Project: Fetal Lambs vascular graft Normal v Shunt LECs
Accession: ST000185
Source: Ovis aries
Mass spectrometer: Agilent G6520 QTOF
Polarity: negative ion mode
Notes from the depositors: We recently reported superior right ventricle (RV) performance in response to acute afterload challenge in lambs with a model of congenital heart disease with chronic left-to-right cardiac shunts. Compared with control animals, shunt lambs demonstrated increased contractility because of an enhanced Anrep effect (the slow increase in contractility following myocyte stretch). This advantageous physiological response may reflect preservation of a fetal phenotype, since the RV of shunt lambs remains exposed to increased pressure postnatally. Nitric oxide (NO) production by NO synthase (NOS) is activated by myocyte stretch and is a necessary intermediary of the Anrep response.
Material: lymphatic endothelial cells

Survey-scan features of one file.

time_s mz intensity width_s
811 904.581 2.6e3 14
812 562.034 6.9e4 19
812 426.020 3.1e3 15
812 272.956 2.5e3 14
813 540.053 3.5e5 15
813 993.656 1.7e4 10
813 221.003 6.6e3 23
813 1004.647 3.7e3 11
814 662.101 1.9e5 15
814 954.612 4.4e3 13
814 408.011 4.0e3 15
814 1015.636 2.8e3 13
815 932.633 2.9e3 9
816 685.084 5.8e3 20
825 248.975 7.4e3 10
832 188.939 5.0e3 43
835 221.006 6.1e3 18
837 221.009 7.0e3 37
837 207.004 4.6e3 39
838 249.012 3.2e3 7
845 249.016 3.5e3 6
870 207.067 3.6e3 100
873 221.012 6.6e3 17
879 235.006 6.3e3 402
906 136.936 2.5e3 109
915 154.947 8.2e3 105
915 280.095 2.5e3 11
916 194.905 2.4e3 8
918 207.067 3.2e3 48
919 172.958 1.0e4 113
920 194.908 2.9e3 14
922 263.035 2.9e3 74
925 232.924 4.0e3 84
935 194.907 3.2e3 11
941 165.018 4.7e3 30
942 173.008 9.2e3 8
942 217.003 3.6e3 328
944 187.097 2.7e3 9
946 207.065 2.9e3 7
948 244.965 2.5e3 131
949 73.030 6.5e3 17
950 139.001 1.2e4 14
951 179.008 2.7e3 17
953 117.019 5.3e4 17
956 273.023 3.6e3 12
957 136.985 3.2e3 15
958 133.014 2.1e5 14
958 115.004 5.6e4 14
958 289.017 9.3e3 9
958 154.995 9.0e3 13
958 236.990 4.4e3 18
959 275.022 6.8e4 11
959 274.025 1.7e4 12
959 308.992 1.3e4 9
959 71.014 1.2e4 14
960 386.969 7.1e3 6
960 564.049 3.1e3 9
960 314.967 3.0e3 13
961 542.068 3.1e4 10
961 385.012 5.5e3 7
962 349.021 7.3e3 6
962 696.141 7.0e3 10
963 363.032 6.4e3 7
963 712.135 5.2e3 11
963 327.007 2.5e3 6
964 371.017 5.1e3 8
964 179.013 3.0e3 52
965 249.015 6.0e3 105
965 481.011 4.4e3 8
966 229.012 1.1e5 13
966 138.981 1.4e4 14
967 459.029 3.6e4 10
967 192.992 1.0e4 17
967 423.006 7.6e3 11
967 1036.148 6.4e3 9
967 173.009 3.7e3 15
967 445.017 2.9e3 10
968 401.024 5.5e4 10
968 787.156 5.3e3 17
968 595.019 3.2e3 8
968 145.014 3.1e3 13
969 806.121 1.6e4 18
969 365.002 6.6e3 10
970 171.006 1.7e5 13
970 343.019 3.9e4 9
970 978.144 9.4e3 10
970 528.052 7.1e3 17
970 365.004 5.8e3 11
970 78.959 5.6e3 19
970 424.971 3.0e3 9
971 784.149 3.5e5 16
971 391.571 2.7e4 17
971 207.013 2.1e4 24
972 255.088 7.6e3 16
972 249.003 6.0e3 6
973 489.040 1.8e4 11
974 437.054 8.5e3 6
974 1066.158 4.7e3 12
974 453.016 4.7e3 10
974 495.060 3.5e3 10
975 431.035 3.5e4 10
976 326.978 1.3e4 12
976 268.974 3.8e3 11
976 1044.176 3.0e3 12
976 392.573 2.6e3 20
977 461.045 1.5e4 8
977 190.975 2.7e3 14
978 541.033 4.7e3 14
979 519.050 4.5e4 11
979 96.970 2.1e4 27
979 782.131 3.2e3 20
980 259.022 1.9e5 15
980 265.042 3.2e4 15
980 525.070 1.3e4 12
980 1074.187 5.3e3 11
981 549.061 6.6e4 10
981 555.081 1.0e4 11
981 363.008 8.0e3 12
981 455.095 4.1e3 20
981 263.031 3.9e3 10
981 240.974 3.9e3 9
981 168.991 2.9e3 15
981 831.072 2.8e3 10
982 289.033 2.1e5 13
982 356.989 4.5e4 12
982 579.071 3.3e4 9
982 698.121 1.3e4 16
982 199.001 8.9e3 13
982 861.082 2.4e3 8
983 386.999 5.1e4 10
983 571.043 6.5e3 12
983 408.981 5.1e3 11
983 601.053 3.2e3 11
983 669.011 3.1e3 11
984 378.971 4.4e3 12
985 248.972 4.8e3 121
986 118.942 3.5e3 12
987 160.962 2.7e3 18
989 444.021 6.9e3 6
990 636.093 8.1e3 12
990 606.080 6.7e3 14
997 165.019 1.0e5 20
997 753.077 2.7e3 12
998 346.055 5.3e5 14
998 121.029 1.3e5 20
998 693.117 9.9e4 10
998 368.036 2.9e4 16
998 715.099 1.9e4 11
998 1040.180 8.9e3 8
998 77.040 8.8e3 20
998 1062.160 5.0e3 9
998 211.001 4.3e3 14
999 134.047 6.3e3 14
999 512.080 5.1e3 12
999 424.031 4.9e3 17
999 384.009 3.1e3 16
999 737.079 2.8e3 13
1001 192.995 4.3e3 48
1001 534.062 2.6e3 13
1021 174.948 5.6e3 17
1021 234.914 3.1e3 16
1042 194.902 3.1e3 10
1046 192.996 3.4e3 31
1051 179.014 2.8e3 37
1052 384.031 3.9e4 16
1052 747.088 2.3e4 11
1052 440.026 1.2e4 16
1052 1088.164 6.4e3 8
1052 763.063 2.6e3 11
1053 362.050 5.3e5 13
1053 725.107 8.0e4 10
1053 769.068 4.3e3 12
1053 400.004 4.1e3 16
1053 1110.147 3.7e3 9
1053 785.065 2.7e3 8
1054 150.042 4.0e3 13
1055 441.028 2.5e3 17
1056 406.012 3.6e3 18
1059 518.004 2.9e3 18
1069 172.957 8.6e3 34
1070 192.997 3.4e3 32
1072 154.947 6.9e3 31
1072 784.147 6.2e3 15
1073 232.924 2.8e3 15
1075 207.066 3.2e3 41
1075 785.150 2.6e3 14
1079 133.014 4.2e3 11
1083 456.967 3.6e3 9
1084 360.980 3.4e3 12
1084 430.970 3.1e3 11
1084 394.950 2.9e3 10
1087 378.990 3.5e3 18
1088 177.040 6.3e3 14
1088 352.993 5.7e3 12
1088 618.991 3.1e3 8
1088 195.050 3.0e3 16
1089 296.998 3.4e4 16
1089 574.987 2.2e4 7
1089 316.973 1.9e4 13
1089 559.026 1.1e4 8
1089 595.003 4.2e3 12
1089 558.040 3.9e3 8
1089 634.953 2.9e3 8
1090 275.017 4.8e5 14
1090 551.040 1.6e5 9
1090 573.021 2.3e4 11
1090 257.006 5.7e3 14
1090 849.044 4.3e3 9
1090 588.995 2.9e3 11
1091 312.972 4.0e3 16
1092 303.011 7.4e3 10
1092 521.029 4.7e3 6
1092 579.037 4.0e3 8
1093 245.005 7.0e3 9
1097 397.052 3.9e3 10
1097 467.042 3.4e3 8
1097 489.024 3.4e3 8
1098 197.039 4.4e4 15
1099 116.025 6.8e3 15
1099 179.017 2.9e3 22
1100 372.971 2.5e3 16
1101 391.032 5.1e4 10
1101 390.035 1.2e4 10
1101 111.009 1.2e4 18
1101 213.001 9.4e3 12
1101 405.026 7.5e3 9
1101 174.013 3.3e3 20
1102 191.020 3.5e5 17
1102 129.019 1.4e4 17
1103 117.019 1.4e4 17
1103 154.998 9.4e3 17
1103 214.996 4.1e3 16
1104 173.009 4.4e4 17
1104 147.030 8.1e3 17
1104 956.048 7.9e3 5
1104 1018.090 4.4e3 14
1104 85.030 3.9e3 17
1105 193.021 7.4e3 13
1105 957.067 2.7e3 11
1106 958.042 2.6e3 6
1106 484.962 2.5e3 12
1107 294.993 7.5e3 19
1107 134.046 3.4e3 11
1107 408.010 3.1e3 12
1109 742.068 4.6e5 11
1109 620.019 1.6e5 11
1109 764.047 2.9e4 13
1109 641.999 5.7e3 11
1110 309.506 1.9e4 11
1110 753.058 6.9e3 9
1111 780.022 4.5e3 16
1113 928.059 4.1e4 8
1114 950.039 7.7e3 9
1116 377.010 4.1e3 15
1117 384.997 7.5e3 7
1118 370.978 1.2e5 13
1118 394.923 2.3e4 9
1118 392.959 1.5e4 12
1118 226.942 9.0e3 10
1118 207.003 8.1e3 6
1118 378.965 5.4e3 7
1118 578.952 5.4e3 7
1118 461.008 2.8e3 13
1119 184.985 1.8e5 16
1119 206.967 1.4e4 16
1119 288.960 3.0e3 13
1120 207.001 7.8e3 8
1120 96.970 4.5e3 14
1120 192.994 2.7e3 27
1123 207.064 3.4e3 22
1124 412.933 7.1e3 8
1124 340.963 6.2e3 7
1124 166.975 5.2e3 14
1125 430.943 1.0e4 7
1125 174.949 2.6e3 14
1126 262.962 1.1e4 12
1126 244.957 4.5e3 8
1129 372.971 3.3e3 9
1129 418.913 2.5e3 10
1130 294.994 3.1e3 12
1135 121.029 2.0e4 16
1135 165.019 1.6e4 17
1138 400.905 2.6e3 8
1139 322.929 6.3e3 8
1140 156.937 4.0e3 25
1141 244.955 8.8e3 25
1144 246.942 4.6e3 13
1145 78.959 3.2e4 12
1145 356.938 4.1e3 8
1145 436.874 3.8e3 14
1146 166.975 8.7e4 12
1146 334.956 3.9e4 12
1146 148.964 1.2e4 14
1146 394.922 1.2e4 13
1146 376.912 1.1e4 13
1146 226.941 6.9e3 15
1146 268.922 3.2e3 8
1147 226.942 7.0e3 23
1147 188.956 3.0e3 11
1147 192.999 2.9e3 5
1150 594.001 9.3e3 8
1150 615.982 5.0e3 8
1150 283.263 3.7e3 99
1153 469.983 3.0e3 15
1154 134.047 2.6e3 11
1154 207.063 2.5e3 8
1155 853.050 5.3e4 8
1155 448.002 3.9e4 13
1155 158.925 6.2e3 15
1155 440.038 4.0e3 11
1155 877.009 3.8e3 9
1155 868.067 2.9e3 9
1156 426.022 6.7e5 11
1156 441.039 1.9e4 11
1156 875.030 1.2e4 9
1156 346.054 8.7e3 12
1156 408.010 6.7e3 11
1156 463.975 5.6e3 12
1156 485.983 2.8e3 12
1156 197.039 2.7e3 34
1157 503.998 1.9e4 11
1159 525.980 2.5e3 15
1169 336.897 2.6e3 26
1170 232.924 2.6e3 26
1171 172.958 1.2e4 28
1171 880.020 1.2e4 173
1171 221.022 1.2e4 298
1171 192.993 3.2e3 27
1171 957.969 2.9e3 74
1174 154.947 8.5e3 27
1176 136.937 2.8e3 28
1178 396.862 2.6e3 23
1179 242.966 3.5e3 111
1180 207.066 3.0e3 52
1181 193.027 2.6e3 10
1182 279.232 3.7e3 58
1183 424.559 3.5e3 10
1184 980.017 7.8e5 418
1184 805.985 5.3e4 785
1184 705.991 1.3e4 346
1184 955.971 7.4e3 76
1184 1030.011 4.1e3 418
1184 179.014 4.0e3 75
1184 881.024 2.5e3 390
1185 438.945 2.8e3 6
1185 96.970 2.5e3 6
1197 235.003 3.8e3 11
1198 407.546 2.4e3 14
1200 414.545 6.9e3 16
1201 399.097 3.7e3 15
1202 830.098 3.5e4 16
1202 433.538 7.5e3 17
1202 728.149 5.7e3 15
1202 850.075 5.5e3 13
1202 846.071 4.2e3 16
1203 808.118 6.4e5 13
1203 403.555 2.8e5 15
1203 832.076 1.1e4 16
1203 673.062 4.6e3 14
1203 461.053 3.4e3 13
1203 408.012 3.3e3 17
1204 134.047 1.2e4 16
1204 792.102 4.0e3 10
1204 336.028 3.7e3 15
1204 907.020 3.3e3 14
1204 344.036 3.3e3 14
1204 346.054 2.4e3 17
1204 272.956 2.4e3 15
1205 424.004 4.0e3 15
1206 442.016 3.8e5 15
1206 885.038 2.2e4 10
1206 362.049 5.3e3 14
1206 158.924 4.9e3 18
1206 479.969 2.8e3 17
1206 192.993 2.8e3 73
1206 665.040 2.4e3 10
1207 463.996 1.8e4 19
1207 760.076 7.4e3 10
1208 519.992 8.7e3 19
1208 388.544 5.6e3 11
1208 1187.103 4.6e3 10
1209 776.106 4.6e4 10
1209 387.550 2.4e4 10
1209 798.089 6.7e3 11
1209 758.061 3.6e3 10
1211 744.081 3.2e4 11
1212 249.018 7.1e3 414
1213 371.538 6.9e3 9
1214 766.104 2.7e4 11
1215 382.549 2.0e4 12
1215 788.086 3.2e3 12
1221 235.003 4.0e3 23
1226 414.540 6.9e3 11
1229 121.029 1.4e4 174
1230 426.021 9.2e3 11
1234 184.985 1.7e4 9
1234 165.019 1.3e4 183
1235 235.011 3.5e3 7
1242 235.016 2.7e3 7
1243 396.863 4.9e3 34
